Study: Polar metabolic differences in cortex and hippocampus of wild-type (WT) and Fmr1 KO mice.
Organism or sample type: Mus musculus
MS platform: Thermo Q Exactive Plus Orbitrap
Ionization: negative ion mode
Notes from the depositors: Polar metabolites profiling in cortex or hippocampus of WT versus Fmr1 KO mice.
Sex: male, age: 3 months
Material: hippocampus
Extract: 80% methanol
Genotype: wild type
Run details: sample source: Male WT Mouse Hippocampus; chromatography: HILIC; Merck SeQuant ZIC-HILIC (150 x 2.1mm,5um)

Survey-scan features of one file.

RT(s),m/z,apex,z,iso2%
601,310.998,5.7e4,-,-
601,235.170,5.5e4,-,-
601,394.846,5.3e4,-,-
601,320.067,3.8e5,-,-
601,326.935,8.7e4,-,-
601,296.869,6.1e4,-,-
601,238.899,5.4e4,-,-
602,279.567,5.1e5,2,-
602,325.520,4.2e5,2,-
602,99.007,3.7e5,-,-
602,325.184,2.2e5,1,-
602,300.979,1.5e5,-,-
602,211.001,1.0e5,-,-
602,252.491,9.5e4,-,-
602,397.079,9.5e4,-,-
602,235.013,9.1e4,-,-
602,308.924,8.8e4,-,-
602,127.050,8.0e4,-,-
602,237.902,7.9e4,-,-
602,234.913,7.9e4,-,-
602,284.023,7.7e4,-,-
602,342.522,7.6e4,-,-
602,357.071,7.5e4,-,-
602,537.042,7.0e4,-,-
602,103.039,6.8e4,-,-
602,114.018,6.4e4,-,-
602,159.102,5.8e4,-,-
602,312.172,5.3e4,-,-
602,593.123,1.9e5,1,-
602,379.069,8.2e4,-,-
602,328.937,7.4e4,-,-
602,316.954,6.9e4,-,-
604,90.026,4.4e5,-,-
604,115.075,3.7e5,-,-
604,201.037,3.1e5,-,-
604,175.043,1.5e5,-,-
604,329.021,1.1e5,-,-
604,114.055,7.8e4,-,-
604,330.050,6.7e4,-,-
604,173.117,5.5e4,-,-
604,536.041,2.5e5,-,-
604,226.996,1.1e5,-,-
604,326.993,7.2e4,-,-
604,504.096,6.3e4,-,-
605,96.008,5.7e5,-,-
605,359.120,5.6e5,1,-
605,141.018,4.4e5,-,-
605,652.047,4.3e5,-,-
605,75.007,4.0e5,-,-
605,129.091,3.4e5,-,-
605,225.061,3.4e5,-,-
605,189.051,3.2e5,-,-
605,299.015,2.5e5,-,-
605,367.105,2.5e5,1,-
605,285.019,2.4e5,-,-
605,113.023,2.1e5,-,-
605,303.098,1.9e5,-,-
605,177.040,1.6e5,-,-
605,219.036,1.2e5,-,-
605,372.052,1.2e5,-,-
605,143.034,1.1e5,-,-
605,154.061,1.0e5,-,-
605,203.067,8.0e4,-,-
605,112.984,5.7e4,-,-
605,256.910,4.9e4,-,-
605,366.109,9.0e4,-,-
605,643.025,5.0e4,-,-
606,179.048,3.5e5,-,-
606,159.029,2.5e5,-,-
606,568.055,2.3e5,-,-
606,170.996,1.4e5,-,-
606,205.052,1.2e5,-,-
606,623.134,1.2e5,-,-
606,482.102,1.1e5,-,-
606,297.153,9.5e4,-,-
606,194.996,8.7e4,-,-
606,147.048,8.3e4,-,-
606,406.183,7.7e4,-,-
606,235.121,5.7e4,-,-
607,317.099,2.8e5,-,-
607,465.150,1.5e5,-,-
607,668.148,1.4e5,-,-
607,323.079,7.6e4,-,-
607,565.119,7.3e4,-,-
607,283.030,6.9e4,-,-
607,616.263,5.0e4,-,-
608,503.092,3.3e5,-,-
608,272.000,3.3e5,-,-
608,226.035,2.5e5,1,-
608,215.032,1.9e5,-,-
608,282.963,1.9e5,-,-
608,349.054,1.9e5,-,-
608,137.033,1.6e5,-,-
608,184.993,1.2e5,-,-
608,444.019,1.1e5,-,-
608,75.771,9.4e4,-,-
608,587.030,8.7e4,-,-
608,179.070,7.2e4,-,-
608,217.029,7.1e4,-,-
608,179.038,6.7e4,-,-
